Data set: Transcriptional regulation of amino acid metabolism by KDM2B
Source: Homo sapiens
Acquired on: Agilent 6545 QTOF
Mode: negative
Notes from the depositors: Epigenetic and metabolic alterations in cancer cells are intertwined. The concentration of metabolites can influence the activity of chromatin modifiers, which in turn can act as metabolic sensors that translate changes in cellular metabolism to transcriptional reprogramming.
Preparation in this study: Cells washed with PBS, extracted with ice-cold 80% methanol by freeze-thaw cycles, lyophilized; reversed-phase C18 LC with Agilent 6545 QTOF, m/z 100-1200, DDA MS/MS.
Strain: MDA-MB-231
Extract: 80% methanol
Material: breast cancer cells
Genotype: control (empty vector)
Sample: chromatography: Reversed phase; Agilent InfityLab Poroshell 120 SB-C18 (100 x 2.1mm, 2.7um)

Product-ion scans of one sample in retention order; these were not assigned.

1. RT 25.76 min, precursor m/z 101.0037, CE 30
INTENSE at m/z 101.0037.
MODERATE at m/z 71.6431, 73.1219, 53.2656, 60.5534.

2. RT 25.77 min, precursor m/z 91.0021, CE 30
INTENSE at m/z 72.5055, 65.0465.

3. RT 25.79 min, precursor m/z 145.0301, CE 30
INTENSE at m/z 145.0300, 101.0036, 87.0244.
MODERATE at m/z 65.0903.

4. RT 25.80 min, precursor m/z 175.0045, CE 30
INTENSE at m/z 146.9594, 101.0036, 146.0260.
MODERATE at m/z 100.0078, 145.0284, 72.9917, 118.9646, 131.0138, 75.0074.
FAINT at m/z 117.0354.

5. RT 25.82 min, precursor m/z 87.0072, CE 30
INTENSE at m/z 87.0075, 57.7958, 72.6603, 80.5654, 80.9301.

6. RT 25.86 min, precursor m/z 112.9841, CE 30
INTENSE at m/z 68.9942.
MODERATE at m/z 112.9848.

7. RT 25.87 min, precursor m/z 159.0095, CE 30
INTENSE at m/z 159.0103.
MODERATE at m/z 101.0036, 100.0070, 130.9824.
FAINT at m/z 114.9874, 108.9002.

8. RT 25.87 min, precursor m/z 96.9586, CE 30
INTENSE at m/z 96.9584, 78.9574.
FAINT at m/z 79.9557.

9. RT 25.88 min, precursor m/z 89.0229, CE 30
INTENSE at m/z 89.0232.
MODERATE at m/z 59.0120, 51.0185, 84.2240.

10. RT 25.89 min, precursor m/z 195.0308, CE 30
INTENSE at m/z 160.8404.
MODERATE at m/z 130.9911.

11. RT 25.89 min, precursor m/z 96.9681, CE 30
INTENSE at m/z 78.9574.
MODERATE at m/z 79.9556.

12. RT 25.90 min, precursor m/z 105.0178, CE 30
INTENSE at m/z 105.0178, 72.9917.
MODERATE at m/z 59.0125, 75.0074.
